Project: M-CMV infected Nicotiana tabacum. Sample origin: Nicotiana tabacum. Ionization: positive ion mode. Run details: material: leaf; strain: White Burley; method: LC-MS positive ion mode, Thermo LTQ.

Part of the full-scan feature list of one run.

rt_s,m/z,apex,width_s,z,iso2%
54,161.1,9.5e4,2,-,-
55,136.0,6.4e6,2,1,-
55,330.2,1.6e5,2,-,-
55,271.0,7.4e4,2,-,-
57,163.1,1.5e5,2,-,-
58,146.1,5.7e5,2,1,-
58,118.0,1.9e6,2,1,1
58,244.1,3.7e5,2,1,11
58,487.2,8.0e4,2,1,-
60,256.1,5.9e5,2,1,3
60,242.1,8.0e4,2,-,-
60,130.1,2.9e5,3,1,-
61,279.1,1.9e5,15,1,-
61,90.9,9.2e4,21,-,-
64,132.1,6.0e5,2,1,4
64,168.0,3.4e5,2,-,-
65,170.0,4.9e6,2,1,1
65,338.9,4.2e5,2,1,4
66,149.1,2.6e6,2,-,-
66,296.8,1.4e5,2,1,-
68,153.0,1.9e7,2,1,5
68,304.8,1.1e6,2,1,7
68,240.2,2.2e5,3,1,-
68,124.1,8.2e4,3,-,-
69,150.1,4.7e5,2,1,-
69,356.1,9.1e4,2,1,15
69,179.1,1.5e5,2,-,-
69,114.1,8.0e4,2,-,-
70,324.0,8.2e5,2,-,-
70,361.0,1.9e5,6,1,-
70,163.1,7.6e7,2,1,1
70,324.8,3.8e6,2,1,2
70,323.4,1.7e5,2,-,-
70,195.1,1.0e5,2,-,-
70,363.0,7.6e4,2,1,-
71,235.7,1.2e5,6,-,-
72,93.0,4.5e5,4,1,-
73,438.0,1.9e5,6,-,-
74,323.5,7.5e4,2,-,-
74,324.8,5.5e5,2,-,-
74,354.9,1.0e5,3,-,-
76,210.0,3.7e6,6,1,2
76,401.7,4.6e5,6,-,-
76,193.0,2.5e5,6,-,-
76,144.1,1.2e5,2,-,-
76,172.1,9.3e4,3,-,-
77,222.0,3.7e5,3,1,-
77,401.5,3.2e5,3,-,-
77,515.4,2.4e5,2,1,6
77,202.2,8.9e5,2,1,-
79,124.1,2.7e5,2,1,-
79,206.1,1.2e5,2,1,-
79,256.2,1.1e5,2,1,-
79,179.1,9.6e5,2,1,-
79,332.3,5.1e5,2,1,4
79,357.3,2.7e5,2,1,3
80,161.0,5.4e6,1,1,-
80,147.0,1.1e5,2,-,-
80,233.9,1.0e5,2,-,-
80,130.0,8.5e4,2,1,-
80,339.0,7.9e4,3,-,-
80,515.4,9.0e4,2,1,8
82,186.1,5.0e6,1,1,2
82,371.0,6.8e5,1,1,5
82,370.3,1.2e5,1,-,-
82,367.1,1.2e5,2,1,-
83,138.0,3.1e6,2,1,1
83,182.1,7.4e5,2,1,-
83,323.1,9.3e4,2,-,-
83,185.2,8.9e4,3,-,-
83,429.8,3.5e5,2,1,-
83,426.0,1.2e5,2,1,-
83,430.9,7.7e4,2,-,-
83,673.9,7.5e4,2,1,-
83,245.0,8.8e5,2,1,-
83,488.8,7.6e5,2,1,-
83,261.8,2.1e5,2,1,-
83,749.5,1.5e5,2,-,-
85,330.1,8.2e4,2,1,-
85,256.1,1.9e5,2,1,-
85,192.1,1.3e5,2,-,-
85,136.0,3.1e5,2,-,-
85,119.0,7.5e4,2,-,-
87,204.3,9.1e4,4,-,-
87,205.1,3.1e5,2,1,-
87,96.1,3.1e5,13,-,-
87,168.1,9.5e4,2,-,-
88,176.1,1.7e5,2,1,-
88,198.1,8.9e4,9,-,-
90,132.0,2.2e6,2,1,1
90,268.2,1.0e5,2,-,-
92,348.2,3.2e5,2,1,3
92,413.0,9.3e4,3,1,-
93,135.0,2.5e7,2,1,1
93,269.0,1.4e6,2,1,2
93,208.0,1.0e5,3,1,-
93,132.1,3.3e6,2,1,-
93,265.9,3.1e5,2,1,-
93,284.1,9.8e4,1,1,-
95,168.1,1.5e5,2,-,-
96,126.0,1.7e5,2,1,-
97,279.1,2.4e5,10,-,-
99,169.1,2.4e5,2,1,-
100,237.8,3.7e5,2,-,-
100,88.1,3.0e5,2,-,-
100,474.5,2.8e5,2,1,5
103,211.0,1.6e5,3,1,-
103,160.9,1.5e5,4,-,-
103,88.0,3.0e7,2,1,-
103,119.6,8.7e4,1,-,-
104,358.2,1.0e5,2,1,-
106,789.6,1.3e5,2,1,13
106,270.1,1.3e5,2,1,-
109,220.1,9.5e5,2,1,7
109,789.6,1.5e5,2,1,15
109,439.0,1.4e5,2,1,10
109,403.6,8.6e4,2,-,-
112,627.6,1.4e5,2,1,9
114,174.1,6.1e6,2,1,1
114,173.2,3.1e6,2,-,-
114,172.2,1.9e6,2,-,-
114,346.1,3.3e5,2,-,-
114,347.1,3.1e5,2,1,3
114,345.1,2.2e5,2,-,-
114,344.2,1.6e5,2,-,-
115,171.2,7.1e5,2,-,-
115,243.2,1.2e5,2,-,-
116,166.1,7.4e6,2,1,1
116,331.0,4.8e5,2,1,7
116,627.6,1.6e5,2,1,12
116,188.1,9.2e4,2,-,-
118,250.2,1.4e5,2,1,-
120,219.1,1.2e5,2,-,-
120,260.2,1.3e5,2,1,-
121,122.0,1.5e7,2,1,-
121,194.9,1.7e5,2,-,-
121,400.0,1.6e5,3,1,-
122,348.1,1.4e5,2,1,-
122,212.1,1.1e5,2,-,-
123,203.2,1.0e5,2,-,-
124,184.1,8.9e4,2,-,-
125,316.3,1.4e5,2,1,10
125,180.1,1.2e5,14,-,-
126,220.1,7.6e5,2,1,-
126,279.1,6.0e5,14,-,-
126,234.2,2.1e5,2,1,-
126,242.2,8.3e4,2,1,-
126,461.0,7.8e4,2,1,-
127,265.2,1.3e5,2,-,-
129,250.2,4.7e5,2,1,28
129,95.6,2.0e5,10,-,-
129,229.0,1.0e5,2,-,-
130,448.3,2.9e5,2,1,4
130,304.1,2.6e5,14,-,-
131,391.3,1.0e5,3,-,-
132,280.1,1.3e5,14,-,-
133,319.3,4.0e5,2,1,3
134,298.2,1.0e5,2,1,-
134,306.2,9.9e4,2,-,-
134,295.8,8.6e4,11,-,-
135,300.4,7.7e4,2,-,-
135,387.1,1.1e5,2,1,11
136,419.2,1.2e6,2,1,8
136,161.0,4.2e5,2,1,-
136,210.1,8.1e6,2,1,2
136,419.2,1.5e6,3,1,6
136,209.3,9.9e5,3,-,-
136,418.4,3.9e5,2,-,-
136,417.4,9.7e4,2,-,-
136,487.9,8.3e4,2,1,6
136,232.2,7.7e4,3,-,-
137,205.1,1.1e6,2,1,-
138,95.9,5.0e5,3,-,-
138,298.1,8.5e4,2,1,-
139,316.3,3.2e5,2,1,-
139,256.1,1.3e5,2,1,-
139,164.1,1.1e5,4,-,-
139,250.2,9.6e4,4,-,-
140,194.0,1.3e5,2,-,-
140,295.1,1.0e5,2,-,-
141,387.1,1.0e5,2,1,8
142,300.4,1.1e5,2,-,-
143,318.2,1.6e5,2,1,7
143,102.1,1.6e5,4,-,-
143,407.8,7.7e4,2,1,10
143,130.1,1.6e6,2,1,-
144,231.2,3.1e5,2,1,-
144,152.1,1.0e5,3,-,-
144,190.1,9.9e4,2,-,-
146,174.2,2.0e5,2,1,-
147,374.1,8.4e4,2,1,-
147,295.1,1.3e5,4,-,-
147,91.0,8.3e4,39,-,-
151,262.3,9.9e4,2,1,-
151,114.0,6.3e5,2,1,-
151,227.1,8.3e4,2,-,-
152,300.2,1.1e5,2,1,-
152,295.4,7.8e4,4,-,-
153,95.7,3.1e5,3,-,-
153,181.1,8.7e4,4,-,-
157,197.0,1.1e6,2,-,-
157,198.1,3.2e5,2,1,-
157,195.9,1.2e5,21,-,-
157,214.0,1.1e5,2,-,-
158,404.0,3.5e5,2,1,-
158,284.0,1.6e5,2,1,-
158,185.9,3.7e6,2,1,3
158,169.1,3.7e6,2,-,-
158,170.1,8.7e5,2,1,-
158,191.1,3.3e5,2,-,-
158,360.1,2.4e5,2,1,5
158,337.0,1.2e5,2,-,-
158,192.2,9.6e4,2,-,-
159,168.2,4.7e5,2,-,-
159,324.2,1.0e5,2,1,-
159,329.3,8.7e4,2,1,-
159,353.1,1.2e5,2,-,-
159,376.1,9.6e4,2,1,-
160,185.1,9.6e6,2,-,-
160,369.0,2.8e6,2,1,3
160,391.0,9.4e5,2,1,2
160,207.1,7.3e5,2,1,-
160,201.9,2.9e6,2,1,-
160,368.2,1.0e6,2,-,-
160,385.8,3.3e5,2,1,-
160,623.1,1.3e5,2,1,-
160,384.8,1.3e5,1,-,-
160,184.3,5.8e5,3,-,-
160,201.3,5.5e5,3,-,-
160,390.2,1.9e5,2,-,-
161,291.2,9.6e4,2,-,-
162,493.4,8.0e4,2,1,-
163,95.6,2.2e5,6,-,-
163,344.3,1.3e5,2,1,-
164,195.9,1.0e5,6,-,-
165,347.3,9.3e4,2,-,-
166,331.2,8.0e4,2,1,-
167,200.0,2.6e7,2,1,-
167,202.1,8.5e6,2,1,-
167,398.9,1.0e6,2,1,-
167,400.9,6.2e5,2,1,22
167,222.1,1.6e5,2,1,-
167,272.9,1.3e5,2,-,-
167,231.5,8.4e4,2,-,-
167,849.9,7.8e4,2,-,-
167,477.9,1.2e5,2,1,-
169,96.0,5.5e5,7,-,-
169,370.1,2.7e5,2,1,4
169,406.1,9.4e4,2,1,-
169,445.4,7.8e4,2,1,-
170,169.1,2.3e5,3,1,-
170,430.4,9.8e4,2,1,14
170,312.1,1.5e5,2,-,-
171,252.1,8.0e4,2,1,22
172,188.1,1.3e5,2,-,-
173,288.1,4.1e5,2,1,-
173,388.3,1.5e5,2,1,14
174,204.1,1.9e5,2,-,-
174,222.1,9.6e4,2,-,-
174,600.4,7.8e4,2,1,-
175,96.1,8.8e5,7,-,-
175,312.1,1.8e5,2,1,-
175,700.1,1.0e5,2,1,-
175,95.5,1.6e5,4,-,-
175,219.2,1.1e5,2,-,-
175,217.1,1.7e5,2,1,-
177,365.2,7.7e4,2,1,-
178,377.3,2.3e5,2,1,8
179,288.3,8.3e4,6,1,-
180,246.1,7.3e6,2,1,1
180,244.0,7.2e6,2,1,-
180,488.8,5.1e5,2,1,-
180,490.8,2.3e5,1,1,-
180,486.9,1.9e5,2,1,-
180,266.1,9.4e4,2,1,-
180,268.1,9.1e4,2,1,-
182,197.1,5.6e5,2,-,-
182,214.0,2.1e5,2,-,-
182,198.1,2.0e5,2,-,-
182,219.1,9.2e4,2,-,-
182,196.0,6.0e5,2,-,-
182,432.3,1.8e5,2,1,8
182,213.0,1.3e5,2,-,-
182,218.1,7.5e4,3,-,-
183,280.1,8.5e4,25,1,-
183,406.1,2.3e5,2,1,6
184,256.1,8.2e4,2,-,-
185,370.1,1.2e5,2,1,8
185,162.0,1.1e5,2,-,-
185,252.3,9.2e4,2,1,-
187,218.1,7.9e4,2,-,-
188,182.1,1.1e5,2,-,-
189,95.7,4.1e5,8,-,-
190,201.2,1.9e5,2,-,-
190,537.1,1.0e5,3,1,11
190,476.4,7.9e4,2,1,14
191,238.3,8.4e5,2,-,-
191,193.1,8.3e4,2,-,-
193,234.1,7.9e6,2,1,2
193,217.1,1.0e6,2,1,-
193,455.1,5.2e5,2,1,6
193,449.7,3.8e5,2,1,5
193,239.1,3.0e5,2,1,-
193,139.1,9.0e4,2,-,-
193,704.2,8.0e4,2,1,-
195,188.1,2.4e5,2,-,-
195,205.1,1.6e5,2,-,-
195,210.1,9.7e4,2,-,-
196,266.1,6.4e5,2,1,-
196,271.2,1.1e5,2,-,-
196,96.0,7.8e5,10,-,-
196,189.1,8.1e4,4,-,-
196,172.1,1.5e5,3,-,-
196,520.5,8.4e4,2,1,-
198,236.1,2.1e6,2,1,2
198,241.1,1.6e5,2,-,-
198,218.9,8.0e4,2,-,-
199,225.1,1.2e5,2,-,-
200,321.1,9.9e4,2,1,-
201,688.3,9.0e4,2,1,-
201,704.1,7.6e4,2,1,11
203,321.2,7.8e4,2,1,-
206,298.1,9.9e4,2,1,-
206,473.4,2.6e5,2,1,7
207,151.0,1.6e6,2,1,2
207,270.2,2.0e5,3,1,-
207,95.6,2.9e5,2,-,-
207,150.1,1.0e5,2,-,-
208,197.1,2.2e5,2,-,-
208,192.1,2.0e5,2,1,-
208,214.0,1.7e5,2,1,-
210,95.6,4.6e5,5,-,-
211,326.1,7.5e4,2,1,-
214,390.4,4.6e5,2,1,6
214,569.6,9.1e4,2,1,8
214,389.4,8.0e5,2,-,-
215,376.7,1.9e5,2,-,-
215,380.0,1.4e5,2,1,-
216,199.0,7.8e6,2,1,2
216,182.2,1.4e6,2,1,-
216,218.3,1.2e6,2,1,4
216,204.1,7.8e5,2,1,-
216,384.0,3.8e5,2,1,-
216,360.8,9.9e4,2,-,-
216,361.9,8.7e4,2,1,-
216,198.0,2.9e7,2,-,-
216,181.1,5.2e6,2,-,-
216,203.1,2.9e6,2,-,-
216,96.1,9.8e5,9,-,-
216,377.7,8.9e5,2,-,-
216,180.2,8.6e5,2,-,-
216,382.9,6.7e5,2,-,-
216,136.1,1.4e5,4,-,-
216,179.2,1.0e5,2,-,-
216,382.0,1.0e5,2,-,-
217,202.1,2.8e5,2,-,-
217,610.9,1.3e5,2,1,-
217,595.1,9.5e4,2,-,-
217,446.1,7.5e4,3,-,-
217,135.1,5.5e5,3,-,-
217,196.3,3.7e5,2,-,-
217,151.1,1.9e5,5,-,-
217,134.2,1.1e5,2,-,-
217,475.5,8.6e4,4,1,-
219,242.0,1.1e5,2,1,-
220,262.3,7.2e5,2,1,3
220,95.7,4.4e5,4,-,-
220,322.2,1.1e5,2,1,-
221,174.1,9.7e4,2,1,-
221,519.2,9.1e4,3,1,-
222,364.3,7.7e4,5,-,-
223,304.1,1.4e5,28,-,-
225,371.1,1.1e5,2,1,6
226,280.2,2.2e5,2,1,-
226,285.2,9.5e4,2,-,-
226,839.3,1.2e5,2,1,20
227,522.4,3.2e5,2,-,-
227,523.4,2.4e5,2,1,18
229,316.1,1.2e5,2,1,-
229,321.3,8.1e4,2,-,-
230,150.1,6.6e5,2,-,-
230,166.9,2.1e5,2,-,-
230,151.1,2.0e5,3,-,-
231,180.0,4.4e5,2,-,-
232,378.2,9.9e4,2,-,-
232,254.1,2.0e5,2,1,-
234,457.1,7.6e4,3,1,-
235,194.2,3.0e5,2,-,-
235,171.2,7.7e4,2,-,-
236,228.0,2.7e5,2,1,-
236,233.1,1.0e5,2,-,-
238,206.0,7.9e5,2,1,-
238,211.1,2.3e5,2,1,-
239,196.0,1.7e5,3,-,-
240,319.1,3.4e5,2,-,-
240,320.0,2.1e5,2,1,16
240,324.3,1.8e5,2,-,-
240,301.3,1.7e5,3,-,-
240,302.3,1.2e5,2,-,-
240,325.3,9.9e4,2,-,-
